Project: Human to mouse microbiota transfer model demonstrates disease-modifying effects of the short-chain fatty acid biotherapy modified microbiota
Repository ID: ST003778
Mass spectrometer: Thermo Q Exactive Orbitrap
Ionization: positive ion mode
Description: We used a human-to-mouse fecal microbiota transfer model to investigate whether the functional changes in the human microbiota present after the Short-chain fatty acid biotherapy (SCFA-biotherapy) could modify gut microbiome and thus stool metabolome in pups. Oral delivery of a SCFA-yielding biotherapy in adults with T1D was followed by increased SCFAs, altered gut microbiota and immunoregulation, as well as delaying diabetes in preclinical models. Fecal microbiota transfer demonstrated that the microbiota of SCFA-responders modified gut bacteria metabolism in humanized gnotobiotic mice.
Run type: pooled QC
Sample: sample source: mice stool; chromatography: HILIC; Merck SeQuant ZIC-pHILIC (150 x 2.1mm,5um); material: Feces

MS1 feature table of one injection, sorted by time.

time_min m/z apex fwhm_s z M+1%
11.68 385.172 1.3e6 31 - -
11.68 434.227 1.2e6 22 - -
11.68 171.066 1.1e6 50 - -
11.68 381.187 1.1e6 17 - -
11.68 340.153 1.0e6 12 - -
11.69 314.145 1.3e6 42 - -
11.69 189.106 1.3e6 14 - -
11.69 362.144 1.2e6 48 - -
11.71 211.107 1.5e6 17 - -
11.71 270.109 1.3e6 18 - -
11.72 291.133 1.6e6 12 - -
11.72 417.188 1.1e6 13 - -
11.72 352.187 1.1e6 69 - -
11.74 222.134 2.9e6 16 - -
11.74 213.088 2.2e6 16 - -
11.74 465.272 1.1e6 15 - -
11.74 262.166 1.0e6 68 - -
11.75 379.198 3.2e6 18 - -
11.77 177.088 2.7e6 40 - -
11.77 341.263 1.4e6 83 - -
11.77 341.134 1.2e6 17 - -
11.77 271.093 1.1e6 14 - -
11.78 184.109 2.2e6 21 - -
11.78 285.144 1.6e6 82 - -
11.80 127.051 4.3e6 19 - -
11.80 351.177 2.5e6 13 - -
11.80 214.108 2.2e6 23 - -
11.80 234.078 1.5e6 68 - -
11.80 310.177 1.4e6 22 - -
11.80 380.196 1.3e6 23 - -
11.80 418.231 1.3e6 26 - -
11.80 373.160 1.2e6 47 - -
11.80 375.140 1.1e6 27 - -
11.81 306.119 3.3e6 50 - -
11.81 344.135 2.2e6 33 - -
11.83 319.151 2.3e6 27 - -
11.83 227.114 2.3e6 17 - -
11.83 301.139 1.7e6 48 - -
11.83 220.082 1.6e6 48 - -
11.83 245.161 1.2e6 12 - -
11.85 202.119 2.4e6 15 - -
11.85 266.076 1.9e6 16 - -
11.85 298.129 1.5e6 41 - -
11.85 386.154 1.5e6 27 - -
11.85 346.162 1.4e6 44 - -
11.85 287.137 1.3e6 14 - -
11.85 321.130 1.1e6 20 - -
11.86 205.083 4.4e6 27 - -
11.86 198.124 2.1e6 15 - -
11.86 279.109 1.6e6 19 - -
11.86 261.130 1.1e6 34 - -
11.88 222.055 2.3e6 15 - -
11.88 305.124 1.3e6 12 - -
11.88 201.107 1.1e6 24 - -
11.89 192.124 1.4e6 19 - -
11.91 230.139 4.0e6 18 1 21
11.91 301.116 1.3e6 25 - -
11.91 417.198 1.1e6 20 - -
11.92 319.099 2.3e6 29 - -
11.92 355.150 1.7e6 25 - -
11.92 161.101 1.2e6 21 - -
11.92 389.208 1.1e6 23 - -
11.94 228.099 4.1e6 21 - -
11.94 206.045 2.5e6 30 - -
11.94 427.183 2.1e6 24 - -
11.94 165.055 1.7e6 17 - -
11.94 217.091 1.4e6 17 - -
11.94 253.083 1.1e6 20 - -
11.97 292.103 5.7e6 45 - -
11.97 183.066 1.7e6 15 - -
11.97 401.167 1.3e6 58 - -
11.97 185.093 1.3e6 39 - -
11.97 293.150 1.1e6 15 - -
11.97 416.262 1.1e6 22 - -
11.98 258.134 3.8e6 18 - -
11.98 347.125 3.3e6 25 - -
11.98 313.153 3.1e6 19 - -
12.00 238.072 5.3e6 51 - -
12.00 243.108 2.0e6 16 - -
12.00 264.145 1.6e6 32 - -
12.00 317.161 1.1e6 9 - -
12.01 246.097 4.7e6 60 - -
12.01 224.056 1.2e6 15 - -
12.01 168.102 1.0e6 15 - -
12.03 173.043 2.7e6 24 - -
12.03 144.077 2.2e6 16 - -
12.03 209.140 1.7e6 13 - -
12.03 331.130 1.6e6 35 - -
12.03 499.204 1.4e6 56 - -
12.03 240.073 1.3e6 16 - -
12.04 273.108 3.7e6 45 - -
12.04 234.044 1.1e6 24 - -
12.06 254.089 3.5e6 16 - -
12.06 285.055 2.3e6 16 - -
12.06 352.151 1.4e6 25 - -
12.06 284.137 1.3e6 19 - -
12.06 329.147 1.0e6 11 - -
12.07 217.155 3.1e6 17 - -
12.07 304.139 2.7e6 26 - -
12.09 168.066 4.6e6 17 - -
12.09 213.124 3.6e6 40 - -
12.09 289.176 2.9e6 17 - -
12.09 318.168 2.1e6 26 - -
12.09 313.176 1.1e6 30 - -
12.10 170.093 4.9e6 18 - -
12.10 399.185 2.3e6 11 - -
12.10 358.163 1.2e6 35 - -
12.10 211.145 1.2e6 17 - -
12.10 246.061 1.1e6 12 - -
12.13 260.197 5.5e6 27 - -
12.13 218.139 1.5e6 31 - -
12.13 323.653 1.4e6 15 - -
12.13 348.142 1.2e6 29 - -
12.15 187.072 4.8e6 14 - -
12.15 363.141 4.2e6 17 1 24
12.15 287.160 2.3e6 17 - -
12.15 235.109 1.3e6 15 - -
12.15 404.166 1.2e6 31 - -
12.16 203.103 4.7e6 19 - -
12.16 159.077 3.2e6 16 - -
12.16 355.163 1.6e6 26 - -
12.16 204.098 1.6e6 23 - -
12.16 411.058 1.6e6 58 - -
12.16 325.101 1.5e6 18 - -
12.16 164.046 1.5e6 24 - -
12.16 210.113 1.0e6 34 - -
12.18 204.124 4.7e6 29 - -
12.18 131.090 4.2e6 16 - -
12.18 196.061 3.7e6 36 - -
12.18 141.066 1.5e6 19 - -
12.18 421.182 1.4e6 17 - -
12.18 338.145 1.3e6 18 - -
12.18 345.225 1.3e6 25 - -
12.18 301.152 1.2e6 24 - -
12.18 374.041 1.2e6 16 - -
12.20 271.141 3.1e6 16 - -
12.20 228.033 1.6e6 20 - -
12.24 397.136 4.3e6 21 - -
12.24 318.082 2.1e6 21 - -
12.24 147.077 1.4e6 22 - -
12.24 310.115 1.2e6 25 - -
12.24 209.129 1.0e6 17 - -
12.26 242.114 4.8e6 42 - -
12.26 388.256 3.5e6 19 - -
12.26 347.096 3.1e6 41 - -
12.26 203.140 3.1e6 16 - -
12.26 341.147 1.8e6 17 - -
12.26 296.113 1.6e6 27 - -
12.26 194.632 1.1e6 15 - -
12.27 341.170 1.1e6 22 - -
12.29 374.240 2.5e6 21 - -
12.29 383.043 1.8e6 15 - -
12.29 254.124 1.1e6 45 - -
12.30 254.150 2.6e6 16 - -
12.30 203.053 2.2e6 22 - -
12.30 425.177 2.0e6 10 - -
12.30 222.077 1.3e6 20 - -
12.30 181.098 1.0e6 20 - -
12.30 233.064 1.0e6 18 - -
12.32 371.194 5.0e6 20 1 21
12.32 304.153 3.6e6 32 - -
12.32 248.150 1.2e6 25 - -
12.33 340.162 2.1e6 17 - -
12.33 247.141 1.6e6 16 - -
12.33 442.193 1.4e6 21 - -
12.33 339.118 1.3e6 36 - -
12.35 280.105 2.7e6 33 - -
12.35 194.103 1.8e6 23 - -
12.36 339.154 3.0e6 41 - -
12.36 206.067 1.9e6 16 - -
12.36 245.150 1.6e6 26 - -
12.38 357.179 5.0e6 23 - -
12.38 193.090 2.5e6 24 - -
12.38 257.113 2.3e6 67 - -
12.38 248.125 1.7e6 34 - -
12.38 207.098 1.4e6 18 - -
12.38 269.150 1.2e6 29 - -
12.39 274.140 3.2e6 20 - -
12.39 291.119 2.5e6 26 - -
12.39 288.191 2.2e6 15 - -
12.39 224.129 1.8e6 19 - -
12.39 379.207 1.1e6 34 - -
12.41 360.165 3.6e6 29 - -
12.41 275.160 1.6e6 16 - -
12.41 439.191 1.4e6 25 - -
12.41 316.152 1.3e6 55 - -
12.42 214.072 3.1e6 56 - -
12.42 425.240 3.1e6 15 - -
12.42 403.183 2.6e6 35 - -
12.42 284.125 2.5e6 17 - -
12.42 345.165 1.7e6 15 - -
12.42 513.102 1.5e6 17 - -
12.42 465.210 1.4e6 37 - -
12.44 371.144 2.7e6 24 - -
12.45 216.124 3.3e6 20 - -
12.45 309.130 1.6e6 20 - -
12.47 191.111 3.1e6 29 - -
12.47 190.127 2.9e6 13 - -
12.47 253.155 2.3e6 14 - -
12.47 211.107 1.4e6 21 - -
